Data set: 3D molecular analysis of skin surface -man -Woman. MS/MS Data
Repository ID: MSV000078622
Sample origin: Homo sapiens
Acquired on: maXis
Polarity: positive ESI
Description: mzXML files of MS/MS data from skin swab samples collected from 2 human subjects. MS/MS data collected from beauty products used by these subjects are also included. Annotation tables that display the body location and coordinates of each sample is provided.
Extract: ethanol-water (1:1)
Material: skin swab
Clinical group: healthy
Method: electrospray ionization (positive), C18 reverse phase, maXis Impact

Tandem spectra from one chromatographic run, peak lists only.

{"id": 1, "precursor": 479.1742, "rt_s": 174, "mass": [111.045,139.077,141.870,146.008,149.059,155.037,156.085,161.039,167.075,178.064,179.043,182.060,183.070,185.089,187.056,194.059,196.070,197.082,209.082,210.076,221.047,221.077,223.058,223.079,227.097,228.092,251.091,251.116,263.143,281.099,283.166,285.035,315.153,317.122,341.136,458.430], "rel_int": [26,26,29,30,28,27,29,29,28,50,48,35,26,59,27,29,30,43,100,28,28,28,36,28,79,30,31,37,36,67,40,28,27,54,30,29]}

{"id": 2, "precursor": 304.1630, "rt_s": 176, "mass": [91.058,97.007,119.093,137.063,139.044,158.093,166.092,172.062,183.033,188.196,188.947,191.029,194.081,197.118,205.095,211.871,226.050,241.062,250.091,250.793,251.140,257.092,262.027,263.021,265.159,266.093,267.143,268.119,276.163,280.867,283.083,287.159,290.077,302.172,302.337,304.165], "rel_int": [22,23,23,19,19,21,21,26,19,22,22,18,20,18,34,20,27,24,28,19,24,19,27,19,22,22,19,20,24,31,18,33,19,20,26,100]}

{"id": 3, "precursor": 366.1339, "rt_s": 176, "mass": [140.043,171.067,219.924,234.985,242.845,251.087,251.911,260.188,261.979,272.948,280.020,280.130,281.170,291.812,292.163,296.191,299.178,300.267,310.664,324.142,325.067,336.038,342.175,343.121,346.147,348.896,349.171,361.435,363.170,363.208,364.131,364.225,366.137], "rel_int": [34,48,40,44,37,44,60,35,41,23,65,41,44,56,44,21,55,55,49,21,57,60,44,73,44,73,85,29,50,39,23,60,100]}

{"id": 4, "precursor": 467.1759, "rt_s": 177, "mass": [127.072,181.051,200.914,201.002,217.079,225.108,234.074,241.145,251.125,259.132,265.100,267.155,268.083,279.125,281.144,307.086,323.118,333.115,347.055,383.134,421.214,446.181,447.047,465.142,465.232], "rel_int": [78,85,31,76,74,46,52,81,78,100,61,87,78,67,76,74,70,59,68,91,20,74,72,39,76]}

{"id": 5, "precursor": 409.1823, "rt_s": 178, "mass": [127.137,130.075,165.057,167.068,180.093,181.048,181.094,197.040,211.106,223.957,228.790,237.089,238.073,256.015,260.162,268.090,275.168,293.180,295.051,297.133,305.083,328.131,351.906,363.318,369.115,383.917,391.146,403.180,407.187,409.181], "rel_int": [23,27,28,13,22,26,25,26,32,22,10,29,33,11,20,31,20,15,23,33,30,27,12,7,8,30,28,34,7,100]}

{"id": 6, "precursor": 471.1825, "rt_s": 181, "mass": [103.006,159.093,159.998,191.038,205.052,205.240,206.070,211.060,234.086,241.139,243.056,247.060,247.094,253.268,267.159,267.813,274.107,292.094,313.231,321.057,330.020,334.773,382.239,403.225,425.149,428.187,430.059,431.877,435.201,436.293,450.146,469.159,469.185,469.254,471.178], "rel_int": [20,28,14,25,11,12,18,22,22,18,16,15,21,16,29,18,26,20,17,29,29,11,32,25,17,14,29,10,19,26,10,27,25,20,100]}

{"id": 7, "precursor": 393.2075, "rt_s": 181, "mass": [141.837,143.945,149.024,149.061,150.015,153.830,168.027,187.026,197.079,214.113,231.114,235.110,239.060,261.120,262.098,265.136,295.147,337.207,354.083,357.104,360.694,362.166,387.255,393.207], "rel_int": [26,16,25,27,26,20,19,20,24,30,25,35,39,22,18,26,19,19,8,31,48,15,34,100]}

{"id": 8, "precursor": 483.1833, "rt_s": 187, "mass": [110.074,113.074,139.126,167.071,176.130,181.051,196.049,217.021,221.050,225.120,251.129,252.128,254.149,273.086,284.088,285.119,292.687,303.976,311.170,320.169,323.168,343.109,344.782,346.650,357.356,360.070,408.156,417.160,418.120,442.313,450.991,451.185,480.317,480.749,481.267,483.187], "rel_int": [14,12,15,13,12,43,12,14,12,11,17,13,12,12,13,18,17,13,12,12,12,16,12,14,13,16,14,12,12,13,13,12,14,15,19,100]}

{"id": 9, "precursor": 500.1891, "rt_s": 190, "mass": [137.054,151.044,154.057,160.992,168.083,175.099,179.072,181.070,220.137,227.113,261.004,261.136,266.142,267.159,274.123,277.193,289.089,297.103,304.090,314.017,334.151,343.099,361.186,362.094,408.140,410.266,411.121,412.171,423.161,433.016,440.098,447.170,497.196,497.232,498.173], "rel_int": [81,52,64,59,67,33,57,68,81,67,44,70,67,52,84,54,60,38,54,59,83,43,68,97,100,48,86,32,60,44,46,57,52,62,59]}

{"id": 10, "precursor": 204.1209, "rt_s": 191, "mass": [78.963,100.028,105.031,108.132,121.060,128.043,132.096,158.119,159.125,160.169,170.094,170.962,171.106,185.117,186.113,204.119], "rel_int": [18,20,18,19,16,20,21,100,35,4,13,12,8,17,10,30]}

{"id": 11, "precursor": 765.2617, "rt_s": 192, "mass": [249.119,259.822,337.163,357.040,383.138,385.018,389.134,401.125,401.153,421.209,433.181,467.146,476.130,479.162,499.213,505.119,563.150,580.160,582.098,594.165,603.091,603.198,605.206,639.215,661.210,706.237,714.193,721.269,745.192,749.273,757.895,761.323,761.784,762.186,763.248,765.258], "rel_int": [12,12,11,12,11,12,12,12,18,14,12,12,14,13,12,21,14,16,12,12,13,19,15,11,17,13,12,14,17,13,12,14,12,14,12,100]}

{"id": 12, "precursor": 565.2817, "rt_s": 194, "mass": [132.044,142.979,149.051,199.169,213.034,250.119,260.104,267.153,291.119,295.140,299.092,309.168,321.138,323.125,325.151,325.172,333.227,337.095,351.193,352.119,355.162,365.137,381.332,394.065,395.152,403.128,418.127,473.688,479.166,496.211,548.353,554.237,563.123,563.180,563.294], "rel_int": [66,93,57,48,81,78,74,79,52,74,64,52,91,57,66,64,91,45,57,72,43,62,64,66,43,64,57,55,45,64,48,55,100,76,57]}

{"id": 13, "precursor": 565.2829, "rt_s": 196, "mass": [126.138,181.051,192.013,205.074,211.074,217.056,225.078,268.892,281.143,288.929,295.153,307.162,323.148,325.117,325.154,337.166,338.879,343.098,346.039,366.119,387.149,391.162,397.113,420.055,442.710,451.295,503.240,508.177,544.691,547.347,552.252,562.156,563.130,563.199,563.237,565.285], "rel_int": [19,13,17,18,17,24,14,19,13,18,15,23,30,15,18,15,14,16,16,16,22,13,18,18,23,14,14,14,15,17,19,28,38,23,15,100]}

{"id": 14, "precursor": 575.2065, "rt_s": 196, "mass": [109.030,110.090,127.045,128.099,140.050,157.098,159.817,167.073,183.035,194.922,204.075,209.118,220.101,241.080,247.100,261.103,261.145,279.035,287.048,299.137,323.117,335.145,337.104,344.046,345.081,417.154,425.095,443.200,453.106,495.174,517.104,540.167,541.158,554.706,565.118,575.201], "rel_int": [26,31,24,17,28,16,24,14,26,25,20,19,19,25,18,21,22,16,18,17,16,25,18,16,20,39,18,16,17,19,15,19,20,17,20,100]}

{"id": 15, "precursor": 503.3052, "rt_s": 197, "mass": [95.088,133.023,165.060,185.066,213.179,217.032,248.008,265.134,265.168,267.165,273.129,280.310,293.153,305.070,316.083,319.123,321.121,337.119,361.113,366.138,379.089,393.093,416.282,422.146,426.068,456.277,458.209,465.240,469.275,481.574,483.253,483.660,500.218,500.271,501.737,503.306], "rel_int": [66,62,64,84,73,62,80,56,78,69,70,66,62,58,61,69,62,73,73,58,81,91,67,91,64,66,66,61,69,67,62,91,61,62,61,100]}

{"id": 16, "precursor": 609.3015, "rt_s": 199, "mass": [131.079,133.082,220.790,223.109,265.113,265.138,272.097,294.979,307.142,323.147,324.196,325.160,341.052,342.712,344.250,355.170,355.215,365.129,365.160,367.214,369.211,413.274,437.163,481.675,491.179,513.103,530.690,540.270,547.585,550.127,556.621,587.176,590.808,606.199,607.283,607.587], "rel_int": [50,72,50,55,62,63,50,51,54,54,53,55,75,63,58,57,71,74,93,74,50,55,68,58,55,59,62,67,63,54,63,61,67,63,70,100]}

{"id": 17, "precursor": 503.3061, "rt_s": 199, "mass": [79.931,107.083,133.105,143.093,181.064,209.149,210.159,249.965,250.160,251.118,253.911,254.057,260.156,263.134,267.162,307.198,323.061,323.143,325.099,331.830,334.067,341.148,353.192,372.192,374.146,378.160,390.281,443.168,449.310,501.261], "rel_int": [95,70,100,76,71,97,63,46,71,62,24,60,44,48,79,49,73,48,86,24,40,43,57,46,59,70,57,75,44,70]}

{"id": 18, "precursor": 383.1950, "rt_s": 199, "mass": [76.103,109.063,150.069,151.124,154.117,157.101,177.059,187.906,209.104,211.034,225.120,227.122,237.107,238.123,253.021,279.215,287.109,293.164,300.140,316.388,324.052,329.106,329.991,335.127,341.052,344.871,345.085,347.281,350.191,362.094,363.345,365.199,368.286,380.187,381.192,383.199], "rel_int": [24,22,23,18,22,16,17,37,17,23,22,22,26,23,25,18,18,24,25,16,21,23,17,21,16,24,19,23,22,26,16,24,18,22,100,45]}

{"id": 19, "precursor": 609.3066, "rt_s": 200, "mass": [136.047,138.027,140.138,163.077,169.050,180.939,181.056,195.064,249.110,263.117,265.139,267.154,268.084,269.134,272.081,295.157,297.171,307.138,311.054,321.125,365.137,366.136,367.198,375.143,382.196,398.173,417.701,432.105,456.082,521.346,562.194,575.562,605.734,605.881,607.568,609.311], "rel_int": [14,12,11,13,16,13,12,16,15,19,14,26,12,9,13,11,11,12,18,14,23,10,14,15,14,11,16,10,11,20,12,20,15,11,15,100]}

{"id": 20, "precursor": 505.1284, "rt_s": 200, "mass": [112.073,133.098,137.056,137.091,149.030,153.899,177.154,186.969,209.142,223.082,233.033,235.092,250.116,251.118,251.147,265.142,267.107,268.159,283.155,289.099,313.139,321.132,321.232,333.173,355.665,356.135,392.668,397.256,406.116,457.162,469.211,487.261,503.125,505.134], "rel_int": [15,23,29,18,21,24,20,21,27,15,24,21,14,26,28,49,29,18,18,29,7,21,18,21,24,21,31,23,23,27,28,26,19,100]}

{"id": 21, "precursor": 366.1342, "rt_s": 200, "mass": [135.078,138.981,149.095,162.021,163.084,181.048,198.134,218.128,221.083,223.088,233.134,246.113,251.121,251.159,258.089,261.149,263.166,275.166,285.042,291.075,292.156,298.862,300.119,307.187,315.178,315.815,324.156,328.229,332.044,339.209,346.195,351.218,351.705,357.040,364.234,366.134], "rel_int": [26,29,21,23,31,40,23,28,49,23,22,30,25,22,26,24,20,22,29,23,24,30,25,27,23,24,28,26,23,27,31,21,33,28,33,100]}

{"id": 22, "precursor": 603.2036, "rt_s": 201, "mass": [175.154,181.056,194.822,203.998,204.980,241.065,243.975,265.159,292.125,293.135,319.141,323.186,337.108,342.111,343.029,343.113,353.188,365.136,366.158,380.059,389.169,390.718,397.228,410.116,419.142,462.223,473.134,544.321,559.103,578.819,582.026,587.938,599.280,601.227,601.636,603.206], "rel_int": [12,15,13,17,16,12,15,17,12,15,15,11,13,15,13,12,15,21,15,15,15,15,15,11,11,12,14,17,12,16,12,14,13,13,12,100]}

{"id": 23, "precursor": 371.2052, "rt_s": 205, "mass": [125.056,135.117,137.060,146.969,157.106,162.066,175.072,181.048,211.167,211.187,215.104,236.143,251.090,251.153,257.143,259.142,281.127,289.220,290.104,301.099,311.001,317.191,325.113,331.073,334.223,346.658,348.052,351.231,352.221,353.207,354.210,360.108,368.217,369.181,369.223,369.304], "rel_int": [30,34,31,26,26,31,35,24,27,32,27,38,28,24,26,29,20,31,33,31,23,22,37,42,26,24,25,24,22,26,22,28,26,37,100,24]}

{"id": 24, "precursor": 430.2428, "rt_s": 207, "mass": [98.971,99.044,102.090,115.038,132.857,137.057,143.093,152.033,155.096,157.106,159.065,167.068,171.064,178.923,189.130,190.853,216.120,217.123,221.086,227.128,228.032,237.254,242.143,267.150,284.081,298.198,335.196,341.136,359.225,414.193,415.048,421.153,427.265,428.035,428.233,430.244], "rel_int": [7,9,11,9,11,7,10,7,9,8,7,10,6,6,8,6,36,8,10,7,7,6,9,7,7,8,10,10,8,9,6,9,6,10,9,100]}

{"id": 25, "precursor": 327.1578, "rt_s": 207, "mass": [79.023,107.052,112.149,117.070,119.086,120.057,122.034,123.081,129.099,131.052,137.055,138.063,151.073,153.026,163.075,164.080,167.107,177.090,183.062,185.131,199.071,209.117,223.129,229.049,249.264,251.123,253.077,271.188,277.127,282.085,282.115,285.176,285.270,295.137,307.190,325.204], "rel_int": [36,34,45,65,30,30,30,31,31,30,36,36,34,31,60,44,35,31,29,42,44,39,36,30,29,30,39,35,30,39,31,34,39,100,30,61]}

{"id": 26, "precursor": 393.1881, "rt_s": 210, "mass": [110.978,120.050,145.099,149.025,150.030,165.119,165.144,170.066,171.053,176.048,177.014,179.069,188.062,189.040,199.059,211.138,230.110,260.146,264.151,277.216,301.116,303.098,303.178,317.110,341.257,348.156,350.072,350.217,358.237,368.160,371.167,375.170,385.241,386.073,391.171,393.187], "rel_int": [12,8,11,9,12,12,11,10,10,9,8,9,9,9,9,8,10,11,12,9,10,11,12,11,7,9,12,11,9,24,12,8,8,9,11,100]}

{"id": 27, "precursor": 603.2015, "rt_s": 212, "mass": [134.092,139.037,140.041,151.046,179.002,181.051,182.043,182.990,184.071,209.044,227.170,229.094,263.120,267.159,279.138,289.017,305.135,323.153,327.069,337.104,361.162,362.128,374.041,376.107,383.169,412.109,426.114,448.964,484.286,520.146,527.206,547.338,579.733,601.201,601.547,603.206], "rel_int": [9,11,11,11,9,10,9,9,9,10,10,8,11,8,9,10,9,11,10,12,8,8,9,9,10,8,8,8,8,12,8,9,9,10,9,100]}

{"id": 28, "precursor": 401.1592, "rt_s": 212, "mass": [80.045,129.020,156.052,167.109,185.117,185.996,186.064,190.062,213.080,217.086,222.182,229.088,233.057,239.097,241.075,247.103,259.091,265.084,268.080,272.149,291.092,292.098,297.116,301.068,337.115,339.123,356.142,367.179,371.157,375.139,380.179,383.155,384.155,392.935,393.204,399.265], "rel_int": [24,29,31,23,29,34,31,32,23,47,28,34,25,34,32,31,29,30,28,32,27,30,31,29,25,35,24,24,35,28,26,100,56,29,31,24]}

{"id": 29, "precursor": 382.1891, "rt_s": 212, "mass": [125.096,138.037,149.076,149.107,161.052,179.109,209.104,210.116,210.996,211.179,213.060,225.111,229.034,234.134,241.065,248.142,249.151,258.050,261.148,265.158,267.116,293.187,296.149,308.213,347.184,356.187,358.086,362.211,363.272,365.199,367.205,371.198,371.869,380.178,380.208,382.184], "rel_int": [19,22,20,23,17,20,19,24,22,21,17,17,21,22,19,47,25,20,21,18,19,19,19,20,23,17,18,20,19,20,25,21,23,52,29,100]}

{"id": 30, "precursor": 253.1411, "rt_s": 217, "mass": [109.034,109.909,123.079,125.096,137.866,150.137,164.110,170.006,171.134,178.814,193.084,195.130,198.964,211.098,215.145,215.826,227.062,233.082,235.171,236.140,251.096,251.122,251.156,253.141], "rel_int": [18,32,26,20,4,21,28,24,30,28,34,24,27,23,20,10,26,29,17,25,29,33,23,100]}

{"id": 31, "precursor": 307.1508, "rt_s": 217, "mass": [92.972,97.031,106.076,127.829,162.155,211.101,218.269,219.013,224.201,227.124,228.077,233.061,233.128,246.047,246.263,263.092,275.132,285.089,289.141,290.145,291.092,292.200,293.027,305.139,307.154], "rel_int": [6,10,8,8,6,9,5,10,7,11,10,7,10,15,7,5,7,10,7,7,8,7,9,17,100]}

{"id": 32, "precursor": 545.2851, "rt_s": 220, "mass": [137.061,163.069,181.049,220.034,227.089,228.101,245.114,271.109,286.050,291.161,306.155,307.120,307.150,307.183,319.140,323.139,325.185,360.210,365.122,375.173,383.192,393.038,460.128,489.490,498.496,499.177,499.497,509.991,510.486,516.475,526.315,527.169,542.770,542.872,543.305,545.286], "rel_int": [29,27,31,29,41,37,32,25,29,28,34,32,40,24,26,24,27,36,26,33,34,25,29,29,27,34,36,29,35,28,34,25,42,43,29,100]}

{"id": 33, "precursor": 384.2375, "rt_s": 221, "mass": [87.947,115.042,125.096,133.084,137.098,167.073,169.096,181.037,189.045,193.123,201.120,203.067,209.124,220.151,221.142,243.155,246.147,250.163,257.070,265.165,306.134,313.146,318.202,330.012,334.682,337.122,340.214,347.180,349.141,349.212,360.134,364.255,365.156,365.225,367.224,374.164], "rel_int": [56,47,51,51,45,51,45,41,48,46,52,51,59,59,54,65,66,47,49,46,42,45,49,62,52,67,48,42,54,51,46,45,49,52,100,46]}

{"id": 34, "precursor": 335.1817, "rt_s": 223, "mass": [131.088,139.060,189.114,192.098,202.056,215.020,225.156,229.118,231.008,233.176,233.249,237.147,241.074,254.177,258.895,271.273,277.097,278.108,330.410,332.189,333.136,333.171,335.179], "rel_int": [24,15,17,15,22,17,17,10,22,20,8,16,22,17,16,22,19,23,23,15,14,32,100]}

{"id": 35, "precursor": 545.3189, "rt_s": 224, "mass": [140.055,181.048,181.099,192.073,203.146,209.081,276.156,293.139,303.160,308.150,329.087,331.109,332.163,343.102,348.112,349.201,416.127,436.060,448.230,457.195,463.704,468.215,484.036,523.306,525.201,527.206,536.242,536.809,541.926,542.158,542.302,542.580,543.136,543.181,543.563,545.313], "rel_int": [54,31,38,34,42,36,47,29,33,33,30,33,31,41,29,36,37,35,36,31,39,31,36,33,29,44,32,39,38,51,50,47,53,29,41,100]}

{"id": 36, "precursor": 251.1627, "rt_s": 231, "mass": [79.039,81.953,93.066,110.007,115.955,147.121,191.098,195.061,205.117,211.986,220.092,221.071,231.066,231.126,233.152,249.009,249.113,249.153,249.158,251.159], "rel_int": [19,18,12,20,26,25,25,8,22,41,17,26,28,18,20,5,20,21,21,100]}

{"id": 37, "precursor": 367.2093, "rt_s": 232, "mass": [179.797,181.075,182.091,183.143,197.115,198.069,200.173,204.835,206.130,215.887,236.075,237.150,251.126,260.075,263.282,265.139,267.152,271.054,281.087,286.852,296.142,302.776,306.225,309.136,309.174,310.174,316.299,321.110,335.250,347.181,349.178,350.191,365.136,365.191,365.240,367.211], "rel_int": [16,12,10,13,12,9,14,13,11,10,12,12,15,10,15,11,10,12,11,10,11,14,16,10,11,15,12,10,10,12,10,10,100,49,12,100]}

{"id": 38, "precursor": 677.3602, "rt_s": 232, "mass": [149.025,169.055,189.130,216.048,261.113,272.964,299.023,305.153,320.867,335.180,347.206,366.123,381.087,393.227,401.173,419.936,422.248,464.262,497.462,515.181,535.224,564.608,568.326,592.589,594.854,616.943,643.878,658.096,659.338,660.222,666.356,666.841,675.240,675.328,675.835,677.361], "rel_int": [17,22,17,24,20,19,22,17,20,21,22,21,18,25,19,21,17,20,22,18,26,24,22,18,23,28,17,26,19,21,19,20,17,17,21,100]}

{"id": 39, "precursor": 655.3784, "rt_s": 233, "mass": [103.058,106.879,193.090,203.073,205.040,239.146,265.144,274.093,325.171,337.089,343.106,352.116,381.226,392.202,412.263,430.274,444.136,458.073,471.278,515.192,522.869,534.663,552.664,571.201,580.932,588.188,591.161,627.374,629.170,652.286,652.385,653.220,653.296,653.606,653.853,655.376], "rel_int": [32,32,38,32,32,35,38,40,34,34,34,37,37,49,33,37,34,35,39,33,36,38,42,34,35,36,38,38,51,42,36,41,37,33,38,100]}

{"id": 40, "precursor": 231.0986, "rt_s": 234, "mass": [126.098,159.136,187.121,190.049,199.256,201.177,212.140,229.216,231.099], "rel_int": [52,58,52,52,25,58,42,52,100]}
